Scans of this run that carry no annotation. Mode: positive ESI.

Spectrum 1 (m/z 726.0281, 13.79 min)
mz        Intensity
===================
117.091   654
175.140   539
233.174   999
331.206   431
389.251   552
447.286   350
505.336   484
563.373   614
679.472   350
723.511   400

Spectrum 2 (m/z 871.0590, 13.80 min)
mz        Intensity
===================
133.086   163
166.091   96
188.102   295
221.122   120
333.191   78
868.060   102
868.503   90
868.570   203
869.551   134
871.058   999

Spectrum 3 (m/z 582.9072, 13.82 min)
mz        Intensity
===================
115.113   52
133.087   77
173.153   171
177.111   65
221.138   37
231.193   30
311.213   28
369.253   27
487.327   52
582.902   999

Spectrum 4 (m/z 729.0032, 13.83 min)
mz        Intensity
===================
117.091   74
186.125   78
215.140   85
233.177   90
273.187   90
331.214   84
389.250   142
447.286   147
505.333   118
728.999   999

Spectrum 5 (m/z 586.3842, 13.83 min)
mz        Intensity
===================
133.083   249
177.114   380
188.104   123
331.176   109
337.081   100
377.212   130
582.907   999
583.405   764
583.909   316
584.373   104

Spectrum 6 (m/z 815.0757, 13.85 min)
mz        Intensity
===================
117.096   83
173.154   551
185.138   175
214.155   158
231.197   137
289.238   83
347.277   69
812.601   198
813.090   69
815.070   999

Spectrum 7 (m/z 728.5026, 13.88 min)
mz        Intensity
===================
175.130   129
186.128   214
215.143   126
233.173   84
389.255   146
390.265   86
447.295   102
505.335   197
621.428   92
728.497   999

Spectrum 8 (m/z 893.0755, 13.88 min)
mz        Intensity
===================
107.088   416
133.085   659
177.113   439
179.101   490
221.140   519
375.196   375
397.176   477
602.699   432
890.093   455
890.590   999

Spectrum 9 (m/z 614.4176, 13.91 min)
mz        Intensity
===================
133.083   789
144.074   576
177.110   999
188.099   277
195.095   399
283.179   339
333.182   521
377.210   452
443.313   268
614.416   281

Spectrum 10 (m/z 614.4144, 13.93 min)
mz        Intensity
===================
133.086   999
144.076   719
177.111   726
221.138   408
311.147   438
333.187   447
377.222   671
463.243   347
612.453   369
612.494   361

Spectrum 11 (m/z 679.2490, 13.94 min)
mz        Intensity
===================
243.101   69
337.105   480
338.105   105
365.134   999
366.137   224
495.296   77
551.324   130
607.387   86
617.715   77
677.427   124

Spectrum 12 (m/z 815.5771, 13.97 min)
mz        Intensity
===================
115.112   187
117.090   93
173.153   463
214.157   151
231.195   95
347.278   99
429.279   101
812.591   105
813.094   129
815.570   999

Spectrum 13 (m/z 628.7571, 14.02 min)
mz        Intensity
===================
133.090   493
166.093   511
177.114   999
188.104   361
221.138   513
232.132   310
254.138   294
309.189   296
377.216   357
421.237   447

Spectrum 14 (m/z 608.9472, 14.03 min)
mz        Intensity
===================
101.072   317
157.085   224
173.153   999
231.195   279
365.135   242
423.122   227
485.352   245
489.343   412
606.893   228
607.382   320

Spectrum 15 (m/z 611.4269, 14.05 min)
mz        Intensity
===================
115.112   20
173.153   23
216.922   25
231.190   23
251.032   20
371.242   18
485.338   18
609.398   18
609.470   19
611.424   999

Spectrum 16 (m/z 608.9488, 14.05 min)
mz        Intensity
===================
115.113   332
133.089   215
173.154   999
175.134   348
214.155   281
218.921   219
231.194   335
371.249   274
489.326   250
606.397   205

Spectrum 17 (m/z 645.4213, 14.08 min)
mz        Intensity
===================
133.087   848
144.077   999
166.088   606
177.112   654
188.104   585
210.118   757
333.184   548
611.418   648
611.921   589
643.522   681

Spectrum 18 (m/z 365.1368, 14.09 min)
mz        Intensity
===================
158.963   54
163.074   60
179.066   43
211.113   41
226.947   40
237.112   47
238.150   45
243.099   130
322.188   90
365.136   999

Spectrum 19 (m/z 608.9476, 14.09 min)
mz        Intensity
===================
115.114   739
117.091   186
173.154   999
218.919   252
231.192   361
233.173   191
337.106   236
369.254   261
371.243   281
447.286   171

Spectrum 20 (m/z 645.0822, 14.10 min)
mz        Intensity
===================
133.086   707
177.109   308
188.105   999
210.118   369
283.171   293
312.297   290
377.214   478
611.425   840
611.925   450
643.473   394

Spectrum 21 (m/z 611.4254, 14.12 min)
mz        Intensity
===================
115.112   8
117.095   6
133.086   11
173.155   15
216.922   14
226.951   9
231.189   10
371.241   6
588.033   6
611.423   999

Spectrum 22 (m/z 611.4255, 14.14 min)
mz        Intensity
===================
117.093   6
173.151   16
216.923   9
226.953   9
231.197   6
445.308   5
588.027   6
588.363   6
609.426   6
611.423   999

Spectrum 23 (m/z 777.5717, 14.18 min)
mz        Intensity
===================
158.964   6
226.953   9
775.539   5
777.569   999

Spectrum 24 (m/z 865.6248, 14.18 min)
mz        Intensity
===================
226.949   10
646.734   5
865.622   999

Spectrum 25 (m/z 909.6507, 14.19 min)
mz        Intensity
===================
133.087   6
226.950   40
294.936   7
362.925   26
430.913   22
498.900   7
909.647   999

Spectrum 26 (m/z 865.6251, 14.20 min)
mz        Intensity
===================
158.965   7
226.951   28
362.927   11
430.915   8
647.060   6
661.728   5
862.049   6
865.620   999

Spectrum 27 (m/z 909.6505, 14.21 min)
mz        Intensity
===================
158.963   15
226.950   116
227.954   7
294.940   13
362.926   62
363.926   8
430.912   60
498.900   27
566.886   9
909.647   999

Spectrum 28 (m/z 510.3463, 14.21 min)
mz        Intensity
===================
177.113   7
510.344   999

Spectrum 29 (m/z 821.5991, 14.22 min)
mz        Intensity
===================
158.964   23
216.917   14
226.951   39
362.922   11
430.914   12
676.428   14
783.502   11
819.016   13
819.583   16
821.593   999

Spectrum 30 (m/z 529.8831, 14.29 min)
mz        Intensity
===================
133.087   999
144.078   409
177.116   531
188.105   292
221.139   269
283.174   337
333.191   321
377.214   291
421.238   221
525.289   390

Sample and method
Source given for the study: Colostethus panamansis
Mass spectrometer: maXis
Study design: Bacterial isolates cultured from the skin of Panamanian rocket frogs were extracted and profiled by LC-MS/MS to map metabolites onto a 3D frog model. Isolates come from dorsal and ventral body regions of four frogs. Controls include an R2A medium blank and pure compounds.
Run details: setting: ventral skin; medium: R2A broth; extract: ethyl acetate
Data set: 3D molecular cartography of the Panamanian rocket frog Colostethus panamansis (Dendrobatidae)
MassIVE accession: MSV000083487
